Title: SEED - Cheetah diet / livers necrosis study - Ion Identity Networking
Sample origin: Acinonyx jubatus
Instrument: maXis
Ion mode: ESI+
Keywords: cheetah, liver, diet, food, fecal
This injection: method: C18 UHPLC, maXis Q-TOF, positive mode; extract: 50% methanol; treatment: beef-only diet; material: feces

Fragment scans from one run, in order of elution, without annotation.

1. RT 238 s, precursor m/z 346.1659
(91.0550 133)
(93.0692 35)
(105.0692 30)
(119.0490 150)
(120.0834 38)
(136.0508 49)
(137.0594 753)
(138.0626 65)
(151.0746 999)
(152.0785 67)
(155.0857 49)
(162.0927 31)
(164.0734 53)
(181.0474 41)
(189.1255 31)
(204.0636 39)
(331.2244 35)

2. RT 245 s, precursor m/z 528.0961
(255.0654 273)
(256.0691 43)
(274.0383 456)
(275.0410 45)
(277.0471 999)
(278.0511 97)
(283.0436 427)
(293.0121 53)
(311.0223 77)
(329.0333 103)

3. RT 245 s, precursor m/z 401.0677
(156.9938 30)
(161.1300 31)
(199.0747 56)
(255.0654 999)
(256.0698 145)
(265.0210 48)
(274.0382 418)
(275.0458 33)
(283.0435 227)
(293.0143 259)
(294.0152 56)
(301.0399 37)
(311.0225 379)
(312.0291 43)
(329.0344 413)
(330.0376 47)
(339.0136 31)
(347.0437 71)

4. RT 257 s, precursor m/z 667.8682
(70.0659 83)
(169.1338 87)
(183.1500 51)
(211.1443 93)
(217.0823 30)
(229.1548 999)
(230.1564 168)
(259.1036 52)
(308.1937 31)
(388.1436 50)
(407.2681 50)
(424.1833 42)
(470.2010 36)
(487.2244 37)
(622.0295 137)

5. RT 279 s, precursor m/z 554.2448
(229.1523 12)
(395.2454 12)
(413.2676 15)
(502.2675 19)
(518.2305 45)
(536.2383 110)
(537.2483 20)
(538.2484 15)
(551.3538 19)
(551.4048 12)
(554.2455 999)

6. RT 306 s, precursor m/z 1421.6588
(109.0275 360)
(110.0303 52)
(127.0388 86)
(129.0552 53)
(139.0408 36)
(147.0632 64)
(163.0595 41)
(169.0492 999)
(170.0545 42)
(201.1560 39)
(211.0604 107)
(215.1795 42)
(271.0812 248)
(323.0966 42)
(331.1027 787)
(332.1040 94)
(421.3462 226)
(422.3464 87)
(439.3605 224)
(440.3641 50)
(457.3684 187)
(458.3765 80)
(633.4002 38)

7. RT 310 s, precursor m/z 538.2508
(145.1049 8)
(447.2309 7)
(486.2642 9)
(502.2332 101)
(503.2367 43)
(520.2444 202)
(521.2460 70)
(522.2540 14)
(523.2397 8)
(535.2889 11)
(538.2507 999)

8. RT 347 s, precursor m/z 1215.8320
(821.5215 164)
(822.5311 82)
(823.5397 999)
(824.5406 571)
(825.5463 175)
(827.5317 32)

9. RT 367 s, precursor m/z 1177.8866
(339.2687 105)
(357.2794 999)
(358.2825 470)
(359.2856 60)
(375.2896 344)
(376.2928 90)
(393.2999 40)
(767.5829 57)
(768.5865 30)
(785.5931 279)
(786.5964 163)
(787.6004 44)

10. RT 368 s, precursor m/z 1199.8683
(415.2826 999)
(416.2860 260)
(417.2888 42)
(433.2930 132)
(434.2965 34)
(807.5751 190)
(808.5784 103)

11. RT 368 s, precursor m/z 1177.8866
(339.2687 98)
(357.2794 999)
(358.2825 412)
(359.2856 52)
(375.2896 267)
(376.2931 71)
(393.3002 31)
(767.5826 41)
(785.5932 207)
(786.5966 109)

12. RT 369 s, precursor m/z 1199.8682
(413.2666 345)
(414.2703 95)
(415.2822 999)
(416.2859 262)
(417.2890 39)
(433.2930 131)
(434.2965 32)
(807.5744 163)
(808.5779 84)

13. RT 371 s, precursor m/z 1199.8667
(413.2652 499)
(414.2707 175)
(415.2183 52)
(415.2815 999)
(416.2845 242)
(433.2901 119)
(434.2939 47)
(807.5709 145)
(808.5588 67)

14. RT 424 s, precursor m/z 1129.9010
(149.1313 40)
(169.1212 32)
(177.1643 37)
(191.1793 34)
(195.1376 49)
(223.1713 37)
(249.1849 49)
(263.2019 30)
(323.2744 38)
(341.2836 130)
(342.2892 42)
(359.2948 999)
(360.2967 288)
(361.2991 51)

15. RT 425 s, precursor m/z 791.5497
(413.2208 50)
(415.2534 473)
(416.2526 52)
(433.2611 563)
(434.2677 220)
(451.2749 999)
(452.2768 193)
(453.2720 110)
(469.2747 53)
(791.5471 380)

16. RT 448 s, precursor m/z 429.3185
(165.0888 52)
(311.2942 900)
(312.3002 303)
(429.3176 999)

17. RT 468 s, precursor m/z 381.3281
(111.0365 85)
(113.0140 68)
(127.0335 104)
(129.0486 186)
(145.0416 173)
(285.1700 47)
(347.2894 53)
(363.3192 180)
(364.3226 88)
(365.2963 48)
(381.3289 999)

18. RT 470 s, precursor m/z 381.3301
(111.0373 116)
(113.0149 37)
(127.0311 73)
(129.0473 219)
(145.0444 172)
(347.2787 38)
(363.3178 144)
(364.3215 40)
(365.3032 79)
(381.3293 999)

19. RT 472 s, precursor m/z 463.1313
(73.0453 48)
(80.9489 44)
(149.0445 107)
(150.0455 56)
(207.0316 269)
(209.0171 48)
(223.0647 556)
(224.0655 161)
(225.0425 920)
(226.0414 210)
(227.0408 250)
(265.0186 48)
(266.9971 64)
(267.9960 70)
(268.9759 48)
(281.0523 383)
(282.0517 128)
(283.0448 74)
(284.0316 44)
(285.0095 166)
(286.0086 48)
(297.0821 68)
(298.0846 48)
(299.0620 999)
(300.0643 268)
(301.0594 114)
(355.0712 130)
(356.0664 57)

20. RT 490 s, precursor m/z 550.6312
(128.9497 44)
(311.2964 47)
(547.4165 33)
(550.6294 999)

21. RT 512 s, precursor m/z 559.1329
(223.0659 55)
(224.0595 39)
(225.0611 54)
(281.0536 37)
(285.0096 30)
(286.0049 29)
(299.0633 73)
(300.0640 35)
(301.0573 38)
(357.0683 82)
(559.1337 999)

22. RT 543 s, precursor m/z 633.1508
(150.0482 16)
(223.0633 58)
(224.0661 27)
(225.0437 35)
(266.9995 17)
(268.9963 16)
(281.0536 14)
(283.0539 19)
(283.2616 17)
(285.0080 45)
(286.0090 30)
(287.0065 26)
(299.0640 18)
(300.0624 34)
(301.0591 30)
(311.2965 20)
(342.0164 14)
(343.0163 22)
(355.0725 69)
(356.0712 56)
(357.0681 132)
(358.0658 29)
(359.0208 20)
(359.0641 20)
(361.0255 22)
(373.0982 34)
(631.5840 14)
(633.1496 999)

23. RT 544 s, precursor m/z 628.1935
(73.0468 81)
(149.0452 45)
(167.0560 44)
(207.0308 62)
(223.0635 559)
(224.0650 89)
(225.0438 257)
(266.9984 150)
(267.9987 45)
(281.0511 192)
(283.0482 56)
(285.0094 345)
(286.0095 90)
(297.0808 106)
(299.0627 414)
(300.0615 101)
(301.0583 62)
(341.0193 96)
(355.0699 999)
(356.0695 328)
(357.0681 224)
(359.0278 230)
(360.0307 55)
(361.0255 61)
(371.1024 230)
(372.1020 74)
(373.0913 78)
(429.0894 97)

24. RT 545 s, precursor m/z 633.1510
(73.0473 35)
(223.0665 74)
(224.0661 53)
(225.0618 41)
(266.9960 22)
(268.0022 23)
(283.0541 22)
(283.2658 32)
(285.0093 56)
(286.0080 36)
(287.0083 59)
(299.0659 38)
(300.0611 54)
(301.0586 53)
(311.2968 32)
(343.0125 29)
(355.0717 74)
(356.0711 82)
(357.0682 137)
(358.0648 37)
(359.0331 28)
(359.0636 32)
(361.0340 28)
(372.0996 41)
(373.1028 26)
(430.0834 23)
(431.0938 42)
(633.1494 999)

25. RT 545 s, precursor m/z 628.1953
(73.0476 161)
(149.0464 123)
(167.0560 80)
(207.0312 81)
(223.0634 526)
(224.0637 138)
(225.0436 377)
(266.9991 185)
(281.0515 276)
(282.0516 63)
(285.0090 296)
(286.0107 161)
(287.0091 70)
(299.0618 625)
(300.0636 99)
(301.0590 94)
(303.0206 60)
(341.0168 97)
(355.0697 999)
(356.0689 350)
(357.0687 238)
(358.0677 56)
(359.0290 239)
(360.0275 57)
(361.0295 65)
(371.1016 207)
(373.0894 96)
(625.0349 65)

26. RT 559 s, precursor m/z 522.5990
(270.3196 56)
(522.5980 999)

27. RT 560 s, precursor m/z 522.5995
(507.4166 63)
(522.5983 999)

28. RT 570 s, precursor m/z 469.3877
(469.2726 55)
(469.3853 999)

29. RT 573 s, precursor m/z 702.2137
(149.0443 51)
(167.0560 66)
(223.0639 369)
(224.0645 82)
(225.0441 147)
(266.9994 136)
(281.0497 243)
(282.0540 47)
(285.0095 225)
(286.0093 61)
(297.0823 92)
(299.0602 295)
(300.0622 96)
(301.0582 57)
(341.0178 145)
(342.0202 58)
(355.0699 999)
(356.0703 243)
(357.0691 195)
(359.0300 366)
(360.0302 95)
(361.0258 64)
(371.1035 215)
(372.1021 83)
(373.0963 59)
(429.0907 183)
(430.0880 105)
(445.1192 48)

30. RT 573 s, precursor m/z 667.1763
(147.0646 248)
(149.0448 382)
(150.0475 88)
(167.0553 113)
(207.0309 96)
(221.0832 189)
(225.0443 360)
(239.0953 410)
(240.0986 94)
(266.9991 138)
(281.0543 104)
(283.2619 89)
(285.0099 235)
(299.0637 178)
(311.2954 654)
(312.2962 233)
(341.0176 668)
(342.0181 232)
(343.0203 86)
(355.0690 373)
(356.0712 158)
(359.0270 999)
(360.0300 326)
(361.0241 188)
(418.9957 117)
(429.0870 461)
(430.0865 125)
(431.0905 130)

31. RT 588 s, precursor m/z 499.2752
(162.9043 63)
(284.8101 60)
(499.2752 999)

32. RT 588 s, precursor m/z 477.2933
(82.9461 49)
(91.0550 54)
(147.1201 90)
(184.8894 51)
(253.0424 999)
(254.0480 158)
(271.0534 80)
(293.0718 44)
(307.1065 49)
(309.1053 727)
(310.1110 100)
(327.1152 70)
(349.1360 44)
(365.1697 474)
(366.1721 79)
(461.2601 103)

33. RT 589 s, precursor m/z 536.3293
(147.1168 55)
(253.0418 685)
(254.0458 102)
(271.0544 81)
(281.2946 221)
(282.2808 914)
(283.2832 125)
(285.0088 58)
(299.3060 237)
(300.3087 55)
(309.1063 999)
(310.1111 117)
(327.1156 70)
(328.1188 68)
(363.7903 105)
(365.1687 917)
(366.1711 340)
(381.7994 45)
(383.1780 82)
(408.7866 77)
(421.2292 99)
(422.2273 38)
(499.2765 477)
(500.2751 81)

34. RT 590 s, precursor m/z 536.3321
(253.0414 199)
(281.2915 167)
(282.2790 999)
(283.2819 221)
(299.3059 158)
(300.3036 49)
(309.1049 153)
(310.1082 49)
(311.2928 58)
(318.7903 70)
(336.7998 75)
(355.0712 76)
(363.7901 110)
(365.1691 283)
(366.1760 57)
(381.7987 50)
(408.7826 84)
(421.2315 93)
(499.2741 119)

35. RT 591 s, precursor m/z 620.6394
(125.9910 37)
(269.9386 59)
(274.9311 35)
(287.9476 38)
(289.9415 62)
(290.9245 36)
(291.9373 47)
(309.9496 42)
(331.9559 126)
(351.9616 59)
(353.9573 35)
(373.9648 38)
(391.9732 32)
(393.9706 233)
(395.9686 79)
(411.9802 35)
(413.9771 133)
(415.9730 118)
(455.9875 202)
(457.9864 59)
(475.9963 186)
(477.9885 432)
(478.9972 41)
(540.0072 999)
(541.0067 100)
(558.0184 338)
(559.0192 34)
(602.0189 45)

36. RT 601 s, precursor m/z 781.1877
(223.0640 84)
(224.0629 38)
(225.0592 27)
(281.0520 49)
(285.0089 30)
(286.0123 25)
(287.0097 27)
(299.0632 71)
(300.0642 46)
(301.0594 34)
(341.0181 22)
(342.0189 21)
(343.0095 14)
(355.0687 115)
(356.0714 118)
(357.0681 103)
(358.0699 35)
(359.0302 46)
(360.0302 44)
(361.0240 30)
(362.0241 17)
(371.1046 40)
(372.1037 33)
(373.1000 39)
(430.0881 29)
(431.0874 36)
(447.1164 14)
(781.1865 999)

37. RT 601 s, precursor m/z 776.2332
(147.0654 66)
(223.0619 379)
(224.0646 72)
(225.0437 122)
(266.9995 94)
(281.0517 200)
(282.0541 99)
(285.0108 204)
(297.0805 136)
(299.0626 457)
(300.0590 90)
(301.0609 84)
(341.0178 166)
(342.0151 82)
(355.0698 999)
(356.0710 340)
(357.0674 254)
(359.0280 343)
(360.0284 101)
(361.0257 87)
(371.1015 385)
(372.1006 132)
(373.0973 106)
(415.0392 97)
(429.0910 219)
(430.0885 130)
(431.0879 65)
(445.1177 90)

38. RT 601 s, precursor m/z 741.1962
(73.0467 176)
(147.0649 331)
(149.0449 402)
(151.0423 101)
(167.0564 277)
(207.0305 130)
(221.0849 204)
(222.0850 99)
(225.0437 356)
(239.0931 276)
(281.0519 627)
(282.0517 123)
(283.0493 121)
(285.0049 106)
(299.0618 999)
(300.0648 320)
(301.0601 160)
(326.9609 89)
(341.0179 257)
(342.0152 117)
(344.9772 117)
(355.0688 313)
(359.0275 751)
(360.0265 209)
(415.0401 349)
(416.0402 161)
(417.0399 91)
(429.0908 210)

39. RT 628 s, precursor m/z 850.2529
(149.0448 56)
(223.0639 243)
(224.0643 46)
(225.0421 74)
(267.0002 46)
(281.0526 120)
(282.0504 52)
(285.0093 135)
(297.0830 113)
(299.0610 294)
(300.0651 49)
(341.0183 137)
(342.0163 48)
(355.0701 999)
(356.0711 353)
(357.0671 214)
(358.0662 48)
(359.0293 241)
(360.0278 48)
(371.1003 426)
(372.1001 127)
(373.0978 65)
(415.0375 48)
(429.0906 255)
(430.0887 101)
(431.0873 56)
(445.1195 180)
(446.1182 70)

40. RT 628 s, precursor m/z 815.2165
(73.0464 62)
(147.0640 58)
(149.0449 134)
(167.0561 128)
(221.0855 187)
(222.0832 50)
(225.0444 112)
(226.0409 43)
(239.0949 355)
(240.0991 46)
(267.0009 45)
(281.0533 159)
(282.0493 75)
(285.0101 144)
(287.0041 45)
(299.0611 276)
(300.0637 93)
(301.0594 92)
(341.0189 106)
(355.0705 999)
(356.0693 275)
(357.0685 157)
(358.0689 62)
(359.0287 173)
(400.9837 43)
(415.0376 132)
(429.0901 78)
(503.1041 48)

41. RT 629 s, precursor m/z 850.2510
(149.0455 52)
(167.0529 50)
(223.0643 190)
(225.0442 94)
(266.9965 80)
(281.0524 145)
(282.0515 47)
(285.0095 154)
(297.0846 116)
(299.0597 246)
(300.0625 57)
(301.0644 48)
(341.0187 158)
(355.0701 999)
(356.0699 348)
(357.0692 212)
(359.0290 288)
(360.0291 68)
(361.0256 59)
(371.1013 343)
(372.1029 128)
(373.0966 61)
(415.0345 63)
(429.0890 306)
(430.0926 94)
(431.0885 55)
(445.1216 128)
(446.1205 71)

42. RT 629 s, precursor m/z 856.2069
(149.0465 74)
(190.9028 112)
(223.0638 179)
(227.0486 73)
(268.9991 67)
(281.0577 66)
(285.0105 210)
(286.0088 80)
(297.0827 129)
(299.0595 115)
(300.0742 72)
(301.0607 155)
(341.0213 72)
(355.0701 385)
(356.0705 293)
(357.0675 512)
(358.0702 143)
(359.0269 155)
(360.0362 156)
(361.0283 196)
(372.1005 86)
(373.1030 165)
(374.1004 81)
(430.0869 64)
(431.0887 111)
(445.1166 81)
(447.1161 70)
(856.2083 999)

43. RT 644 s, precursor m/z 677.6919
(138.1267 149)
(166.1234 499)
(184.1342 401)
(185.1381 64)
(242.2826 370)
(270.3154 430)
(271.3155 53)
(380.3891 54)
(407.4001 232)
(408.3893 141)
(435.4318 117)
(436.4239 107)
(677.6926 999)

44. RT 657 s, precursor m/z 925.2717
(167.0554 59)
(223.0647 148)
(239.0948 50)
(281.0507 108)
(285.0120 109)
(297.0808 109)
(299.0626 225)
(300.0610 92)
(341.0206 172)
(342.0201 59)
(355.0706 999)
(356.0695 337)
(357.0696 193)
(358.0701 73)
(359.0296 338)
(360.0286 56)
(361.0274 69)
(371.1018 389)
(372.1024 203)
(373.0993 139)
(415.0359 76)
(429.0880 373)
(430.0920 204)
(431.0869 94)
(445.1198 174)
(447.1164 59)
(922.0154 186)
(923.0098 74)

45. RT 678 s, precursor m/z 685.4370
(682.5622 17)
(685.4372 999)

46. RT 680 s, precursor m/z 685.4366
(685.2758 8)
(685.4362 999)

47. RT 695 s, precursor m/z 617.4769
(540.0033 87)
(559.5181 999)
(560.5204 371)
(561.5248 94)
(615.5779 56)

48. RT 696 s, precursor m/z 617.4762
(477.9886 37)
(540.0032 106)
(559.5191 999)
(560.5200 380)
(561.5237 52)
(615.5759 84)
(617.4709 49)

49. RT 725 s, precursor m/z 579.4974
(80.9489 104)
(132.9888 55)
(216.9229 97)
(242.8441 47)
(576.3778 64)
(579.4965 999)
